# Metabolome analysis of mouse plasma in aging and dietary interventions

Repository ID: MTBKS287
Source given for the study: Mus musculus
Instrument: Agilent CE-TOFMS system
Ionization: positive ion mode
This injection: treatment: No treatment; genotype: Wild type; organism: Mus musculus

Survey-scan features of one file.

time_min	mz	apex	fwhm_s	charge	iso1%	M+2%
0.12	192.007	5.0e3	5	-	-	-
0.12	66.709	3.9e3	5	-	-	-
0.13	66.024	8.8e3	3	-	-	-
0.13	66.629	4.4e3	5	-	-	-
0.13	193.987	4.2e3	9	-	-	-
0.13	67.314	2.6e3	7	-	-	-
0.15	97.172	7.0e3	29	-	-	-
0.17	192.011	6.4e3	4	-	-	-
0.18	65.934	9.7e3	4	-	-	-
0.18	66.380	5.9e3	5	-	-	-
0.18	66.530	5.2e3	8	-	-	-
0.18	135.002	3.4e3	8	-	-	-
0.18	182.033	2.9e3	30	-	-	-
0.19	67.200	2.8e3	5	-	-	-
0.20	68.080	2.5e3	9	-	-	-
0.21	67.342	2.5e3	5	-	-	-
0.23	66.181	1.2e4	7	-	-	-
0.23	67.167	4.1e3	7	-	-	-
0.23	297.239	2.7e3	13	-	-	-
0.25	377.329	3.4e3	27	-	-	-
0.26	66.206	9.2e3	7	-	-	-
0.27	66.578	4.7e3	11	-	-	-
0.27	97.211	2.5e3	5	-	-	-
0.30	162.991	3.2e3	5	-	-	-
0.33	425.220	6.3e3	5	-	-	-
0.35	66.230	8.1e3	6	-	-	-
0.35	162.996	2.7e3	5	-	-	-
0.36	66.747	4.0e3	5	-	-	-
0.39	74.136	2.5e3	4	-	-	-
0.46	162.991	2.5e3	3	-	-	-
0.50	65.780	1.3e4	5	-	-	-
0.50	66.160	1.3e4	23	-	-	-
0.51	66.219	9.4e3	5	-	-	-
0.51	425.213	6.0e3	3	-	-	-
0.51	87.080	2.7e3	36	-	-	-
0.53	66.879	3.4e3	5	-	-	-
0.55	67.181	3.4e3	7	-	-	-
0.59	66.785	3.7e3	3	-	-	-
0.60	65.930	9.3e3	7	-	-	-
0.62	425.219	6.9e3	17	-	-	-
0.62	66.606	4.4e3	4	-	-	-
0.62	107.072	4.1e3	41	-	-	-
0.63	151.091	3.5e3	4	-	-	-
0.65	162.995	2.8e3	40	-	-	-
0.66	165.002	2.6e3	9	-	-	-
0.67	66.230	8.8e3	10	-	-	-
0.67	66.024	8.8e3	15	-	-	-
0.68	151.096	4.0e3	37	-	-	-
0.69	66.465	5.3e3	7	-	-	-
0.70	66.804	3.7e3	4	-	-	-
0.70	267.228	2.7e3	14	-	-	-
0.71	66.714	4.0e3	5	-	-	-
0.72	135.002	3.6e3	19	-	-	-
0.76	65.818	1.1e4	4	-	-	-
0.76	66.992	3.1e3	9	-	-	-
0.79	192.987	2.6e3	12	-	-	-
0.81	66.850	3.6e3	7	-	-	-
0.82	66.775	3.6e3	5	-	-	-
0.82	67.308	2.6e3	6	-	-	-
0.83	164.991	2.6e3	5	-	-	-
0.83	182.033	2.5e3	12	-	-	-
0.85	83.149	2.9e3	32	-	-	-
0.86	66.024	8.7e3	5	-	-	-
0.88	67.025	3.4e3	6	-	-	-
0.88	66.907	3.3e3	5	-	-	-
0.89	66.160	1.2e4	5	-	-	-
0.89	151.096	3.9e3	4	-	-	-
0.91	68.019	4.3e3	19	-	-	-
0.92	66.282	6.9e3	5	-	-	-
0.93	66.389	5.9e3	8	-	-	-
0.97	67.219	3.2e3	5	-	-	-
1.00	66.230	8.0e3	5	-	-	-
1.01	135.002	3.6e3	7	-	-	-
1.02	385.291	2.4e3	27	-	-	-
1.03	164.990	2.7e3	7	-	-	-
1.05	69.000	4.7e3	31	-	-	-
1.05	182.032	2.6e3	14	-	-	-
1.07	66.634	4.4e3	5	-	-	-
1.08	267.228	2.7e3	9	-	-	-
1.11	67.309	2.5e3	5	-	-	-
1.12	66.160	1.2e4	3	-	-	-
1.12	66.540	4.7e3	5	-	-	-
1.12	51.106	2.7e3	114	-	-	-
1.13	151.096	4.3e3	12	-	-	-
1.15	134.997	3.1e3	13	-	-	-
1.18	377.329	3.4e3	49	-	-	-
1.19	67.332	2.6e3	5	-	-	-
1.20	413.331	2.6e3	7	-	-	-
1.21	93.052	2.8e3	49	-	-	-
1.21	297.245	2.6e3	13	-	-	-
1.26	69.000	4.9e3	6	-	-	-
1.26	68.080	2.5e3	6	-	-	-
1.27	67.181	3.7e3	5	-	-	-
1.29	425.219	6.7e3	28	-	-	-
1.29	165.002	2.9e3	19	-	-	-
1.30	66.587	4.5e3	8	-	-	-
1.31	135.002	3.8e3	7	-	-	-
1.33	297.239	2.6e3	13	-	-	-
1.35	425.213	6.3e3	7	-	-	-
1.35	68.020	3.7e3	4	-	-	-
